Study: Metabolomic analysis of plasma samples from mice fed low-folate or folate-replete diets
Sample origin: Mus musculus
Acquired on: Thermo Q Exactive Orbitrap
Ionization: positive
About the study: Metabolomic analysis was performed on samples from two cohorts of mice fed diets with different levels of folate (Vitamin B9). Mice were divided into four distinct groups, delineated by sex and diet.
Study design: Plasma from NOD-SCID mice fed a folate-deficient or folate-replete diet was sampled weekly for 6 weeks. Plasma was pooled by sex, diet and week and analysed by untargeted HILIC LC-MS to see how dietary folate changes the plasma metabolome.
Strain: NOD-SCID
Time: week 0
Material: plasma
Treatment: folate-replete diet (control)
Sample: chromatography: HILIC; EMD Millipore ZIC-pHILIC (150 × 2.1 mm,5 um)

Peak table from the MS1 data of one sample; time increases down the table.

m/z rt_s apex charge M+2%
173.082 463 3.2e5 - -
121.065 463 3.1e5 - -
971.251 463 2.8e5 - -
124.039 463 2.5e5 - -
769.406 463 2.0e5 - -
190.107 463 1.2e5 - -
969.030 465 7.0e5 - -
968.139 465 4.3e5 - -
212.109 465 3.0e5 - -
876.419 465 1.4e5 - -
236.073 466 5.7e5 - -
969.141 466 5.3e5 - -
969.252 466 4.7e5 - -
896.003 466 2.3e5 - -
794.392 466 2.2e5 - -
972.699 466 2.0e5 - -
873.228 467 6.0e5 2 -
875.730 467 2.9e5 - -
674.716 467 2.7e5 - -
871.525 467 2.5e5 - -
966.915 467 2.3e5 - -
708.087 467 2.1e5 - -
208.191 467 1.5e5 - -
807.277 467 1.4e5 - -
783.757 468 5.9e5 - -
784.007 468 2.8e5 - -
115.050 468 2.0e5 - -
783.631 469 5.8e5 - -
970.031 469 4.3e5 - -
619.869 469 4.1e5 - -
676.310 469 3.6e5 - -
871.926 469 3.2e5 - -
736.398 469 3.2e5 - -
212.106 470 6.2e5 - -
180.069 470 3.1e5 - -
423.183 470 2.9e5 - -
133.061 470 2.7e5 - -
242.113 470 2.5e5 - -
742.092 470 2.4e5 - -
646.776 472 5.6e5 - -
675.945 472 5.5e5 - -
794.029 472 5.4e5 - -
874.752 472 3.6e5 - -
130.050 472 3.3e5 - -
872.225 472 2.1e5 - -
676.174 473 7.5e5 - -
970.143 473 7.3e5 - -
826.268 473 5.8e5 - -
893.432 473 5.1e5 - -
874.028 473 4.8e5 - -
782.778 473 3.8e5 - -
735.395 474 7.2e5 - -
743.591 474 6.9e5 - -
875.631 474 4.0e5 - -
676.128 475 7.6e5 - -
743.842 475 6.0e5 - -
972.369 475 5.2e5 - -
794.302 475 5.0e5 - -
331.161 475 3.1e5 - -
646.865 476 4.7e5 - -
148.097 476 3.2e5 - -
102.091 476 2.2e5 - -
405.199 476 2.2e5 - -
875.232 478 8.1e5 - -
445.165 478 5.9e5 - -
875.032 478 5.1e5 2 -
674.807 478 4.5e5 - -
971.141 478 3.8e5 - -
874.576 478 3.5e5 - -
123.040 478 2.5e5 - -
251.054 478 2.2e5 - -
618.182 478 1.9e5 - -
676.083 479 9.3e5 - -
736.064 479 5.8e5 - -
874.930 479 4.4e5 2 -
290.269 479 1.7e5 - -
875.131 480 8.2e5 - -
794.209 480 6.0e5 - -
875.332 480 5.8e5 - -
783.883 480 5.7e5 - -
825.988 480 5.3e5 - -
676.311 480 4.9e5 - -
871.828 480 4.4e5 - -
742.288 480 4.0e5 - -
927.463 480 3.8e5 - -
301.083 480 2.8e5 - -
706.942 480 2.7e5 - -
552.301 480 2.4e5 - -
313.176 480 1.7e5 - -
826.379 481 6.4e5 - -
674.899 481 6.2e5 - -
781.303 481 3.0e5 - -
708.468 482 5.4e5 - -
128.954 482 4.3e5 - -
783.508 482 3.4e5 - -
782.831 484 8.6e5 - -
708.278 484 8.1e5 - -
743.894 484 5.6e5 - -
743.492 484 5.5e5 1 -
706.894 484 3.8e5 - -
646.906 484 3.3e5 - -
706.751 484 3.3e5 - -
874.030 484 3.3e5 - -
794.028 484 2.4e5 - -
708.229 485 8.6e5 - -
676.219 485 7.8e5 - -
129.066 485 7.3e5 - -
972.808 485 3.2e5 - -
929.238 485 2.7e5 - -
176.105 485 2.0e5 - -
873.927 486 6.7e5 - -
708.421 486 6.1e5 - -
129.102 486 5.3e5 - -
782.885 486 3.5e5 - -
213.064 486 3.4e5 - -
70.065 486 3.4e5 - -
158.081 486 3.0e5 - -
794.300 486 2.9e5 - -
219.072 486 1.7e5 - -
225.121 486 1.6e5 - -
742.239 487 6.4e5 - -
206.045 487 2.4e5 - -
327.008 487 2.3e5 - -
871.927 487 2.3e5 - -
813.683 487 2.2e5 - -
405.199 487 1.9e5 - -
972.590 487 1.8e5 - -
836.607 487 1.6e5 - -
743.541 488 7.4e5 - -
971.031 488 3.9e5 - -
646.689 488 3.0e5 - -
647.037 488 2.9e5 - -
782.620 489 5.4e5 - -
874.695 489 4.8e5 - -
414.227 489 2.9e5 - -
145.986 489 1.9e5 - -
782.726 491 6.0e5 - -
743.792 491 5.7e5 - -
782.938 491 3.3e5 - -
707.368 491 3.1e5 - -
619.910 491 2.5e5 - -
84.081 491 1.4e5 - -
743.691 492 8.2e5 - -
826.211 492 5.8e5 - -
826.099 492 3.9e5 - -
708.514 493 4.8e5 - -
646.862 493 3.3e5 - -
874.871 493 2.5e5 - -
142.134 493 1.7e5 - -
826.323 493 1.6e5 - -
735.730 494 8.1e5 - -
173.092 494 7.9e5 - -
782.779 494 6.9e5 - -
646.777 494 5.4e5 - -
782.674 494 5.2e5 - -
646.733 494 4.9e5 - -
803.349 494 3.1e5 - -
743.942 494 2.9e5 - -
743.991 494 2.8e5 - -
109.101 494 1.6e5 - -
125.090 494 1.4e5 - -
244.129 495 3.5e5 - -
674.944 495 3.5e5 - -
803.291 495 3.2e5 - -
289.151 497 4.5e5 - -
674.716 497 3.7e5 - -
212.175 497 2.0e5 - -
674.990 498 3.1e5 - -
213.000 498 3.1e5 - -
825.990 498 2.8e5 - -
343.161 498 2.1e5 - -
135.107 498 1.6e5 - -
520.275 499 3.2e5 - -
251.054 499 2.1e5 - -
252.049 499 1.9e5 - -
988.479 499 1.9e5 - -
742.140 500 4.0e5 - -
744.729 500 3.6e5 - -
988.587 500 3.0e5 - -
781.557 500 2.9e5 - -
853.557 500 2.7e5 - -
269.111 500 2.0e5 - -
246.181 500 1.9e5 - -
135.096 500 1.9e5 - -
277.089 501 8.5e5 - -
675.992 501 5.8e5 - -
716.331 501 2.4e5 - -
750.245 501 1.8e5 - -
391.961 501 1.2e5 - -
229.130 502 8.9e5 - -
676.265 502 5.5e5 - -
988.812 502 3.2e5 - -
645.514 502 3.1e5 - -
676.355 502 2.3e5 - -
348.176 504 8.6e5 - -
708.325 504 8.0e5 - -
853.496 504 3.3e5 - -
781.198 504 3.0e5 - -
803.230 504 2.5e5 - -
87.044 504 1.6e5 - -
150.027 504 1.6e5 - -
383.204 504 1.3e5 - -
157.084 504 1.3e5 - -
184.064 505 5.2e5 - -
243.145 505 3.5e5 - -
782.885 505 3.4e5 - -
302.087 505 2.9e5 - -
989.034 505 2.4e5 - -
370.158 505 1.8e5 - -
188.071 505 1.4e5 - -
290.269 505 1.4e5 - -
676.220 506 6.5e5 - -
334.140 506 4.6e5 - -
743.491 506 3.8e5 - -
744.488 506 3.0e5 - -
271.092 506 2.9e5 - -
710.876 506 2.7e5 - -
260.124 506 2.4e5 - -
193.095 506 2.1e5 - -
874.576 506 2.0e5 - -
247.058 506 1.9e5 - -
106.058 506 1.7e5 - -
219.134 506 1.5e5 - -
107.083 506 1.3e5 - -
127.050 507 7.4e5 - -
927.239 507 2.3e5 - -
826.159 507 1.9e5 - -
203.015 508 7.4e5 - -
646.819 508 2.8e5 - -
710.829 508 2.7e5 - -
683.355 508 2.0e5 - -
203.103 508 1.4e5 - -
782.620 510 5.5e5 - -
853.434 510 5.2e5 - -
225.074 510 4.4e5 - -
988.700 510 2.6e5 - -
744.820 510 2.1e5 - -
126.091 510 1.7e5 - -
126.895 510 1.5e5 - -
176.128 511 5.0e5 - -
317.174 511 4.8e5 - -
262.129 511 3.7e5 - -
764.119 511 2.8e5 - -
970.141 511 1.7e5 - -
764.244 511 1.7e5 - -
142.086 511 1.5e5 - -
361.172 512 8.1e5 - -
219.027 512 3.1e5 - -
826.323 512 2.5e5 - -
710.921 512 2.4e5 - -
167.070 512 2.3e5 - -
139.075 512 2.1e5 - -
853.306 512 1.9e5 - -
369.351 512 1.8e5 - -
134.081 513 8.0e5 - -
910.396 513 4.9e5 - -
181.033 513 4.6e5 - -
706.942 513 3.3e5 - -
750.343 513 3.2e5 - -
257.150 513 2.3e5 - -
744.292 513 1.7e5 - -
124.897 513 1.6e5 - -
163.060 514 5.7e5 - -
874.633 514 3.0e5 - -
781.305 514 2.8e5 - -
318.939 514 2.3e5 - -
292.035 514 1.8e5 - -
910.264 514 1.6e5 - -
247.140 514 1.6e5 - -
295.129 515 5.7e5 - -
146.081 515 4.3e5 - -
826.049 515 3.4e5 3 -
159.051 515 3.0e5 - -
669.180 515 2.8e5 - -
781.962 515 2.7e5 - -
734.569 515 2.6e5 - -
193.134 515 2.1e5 - -
129.066 515 2.0e5 - -
212.015 517 3.2e5 - -
248.113 517 2.0e5 - -
759.349 517 1.8e5 - -
241.155 517 1.4e5 - -
313.983 518 5.5e5 - -
212.014 518 3.8e5 - -
80.948 518 3.1e5 - -
715.062 518 3.1e5 - -
874.812 518 2.9e5 - -
750.537 518 2.4e5 - -
787.661 518 2.3e5 - -
391.960 518 2.1e5 - -
137.106 518 1.5e5 - -
717.060 518 1.5e5 - -
713.064 519 4.1e5 - -
338.050 519 3.5e5 - -
322.107 519 3.5e5 - -
156.066 519 2.9e5 - -
332.134 519 2.8e5 - -
340.047 519 2.8e5 - -
446.053 519 2.7e5 - -
711.065 519 2.5e5 - -
444.056 519 2.2e5 - -
824.430 519 2.0e5 - -
499.057 519 1.9e5 - -
207.124 519 1.7e5 - -
336.053 519 1.7e5 - -
671.177 519 1.5e5 - -
501.054 519 1.5e5 - -
179.041 519 1.5e5 - -
208.191 519 1.4e5 - -
332.097 520 3.1e5 - -
787.962 520 2.8e5 - -
379.052 520 2.6e5 - -
490.120 521 6.5e5 - -
641.497 521 5.0e5 - -
781.863 521 3.8e5 - -
489.124 521 3.2e5 - -
743.439 521 3.1e5 - -
136.022 521 1.9e5 - -
212.087 522 9.3e5 - -
212.106 522 8.7e5 - -
282.118 522 5.6e5 - -
252.108 522 5.4e5 - -
853.433 522 4.1e5 - -
387.149 522 3.8e5 - -
750.198 522 3.7e5 - -
145.050 522 3.7e5 - -
85.028 522 3.3e5 - -
212.175 522 3.2e5 - -
836.608 522 2.8e5 - -
313.176 522 2.0e5 - -
212.112 522 2.0e5 - -
228.123 522 1.7e5 - -
323.000 524 7.8e5 - -
212.178 524 4.0e5 - -
781.911 524 3.8e5 - -
162.076 524 3.7e5 - -
640.923 524 2.8e5 - -
431.097 524 2.3e5 - -
714.281 524 1.6e5 - -
747.744 525 5.5e5 - -
744.730 525 4.6e5 - -
494.079 525 4.5e5 - -
823.011 525 3.3e5 - -
219.027 525 3.3e5 - -
716.375 525 2.8e5 - -
813.618 525 2.8e5 1 -
174.076 525 2.5e5 - -
161.092 525 2.1e5 - -
128.071 525 2.0e5 - -
299.135 525 1.9e5 - -
274.091 525 1.9e5 - -
130.050 525 1.3e5 - -
385.003 526 8.4e5 - -
495.075 526 7.8e5 - -
218.150 526 6.7e5 - -
782.832 526 5.7e5 - -
383.116 526 5.1e5 - -
822.960 526 4.4e5 - -
751.294 526 3.6e5 - -
272.124 526 2.5e5 - -
304.100 526 2.4e5 - -
144.066 526 2.2e5 - -
190.107 526 1.9e5 - -
518.114 526 1.8e5 - -
873.278 527 7.6e5 - -
826.267 527 5.1e5 - -
708.182 527 4.0e5 - -
704.577 527 2.6e5 - -
252.049 527 2.0e5 - -
602.190 528 6.8e5 - -
217.068 528 6.0e5 - -
469.079 528 5.7e5 - -
744.584 528 4.7e5 - -
750.394 528 4.1e5 - -
708.420 528 3.4e5 - -
406.079 528 2.6e5 - -
488.178 529 5.3e5 - -
657.362 529 4.3e5 - -
84.044 529 3.9e5 - -
78.067 531 8.3e5 - -
748.244 531 8.2e5 - -
641.353 531 7.7e5 - -
787.913 531 4.5e5 - -
968.581 531 3.5e5 - -
156.069 532 6.3e5 - -
968.696 532 4.5e5 - -
748.411 532 3.0e5 - -
782.727 533 8.0e5 - -
104.107 533 7.8e5 - -
83.060 533 7.6e5 - -
714.375 533 4.4e5 - -
82.052 533 3.5e5 - -
111.055 533 3.0e5 - -
258.099 534 7.5e5 - -
747.911 534 6.8e5 - -
445.163 534 5.2e5 - -
367.164 534 5.2e5 - -
743.589 534 4.9e5 - -
744.441 534 4.8e5 - -
258.219 534 4.5e5 - -
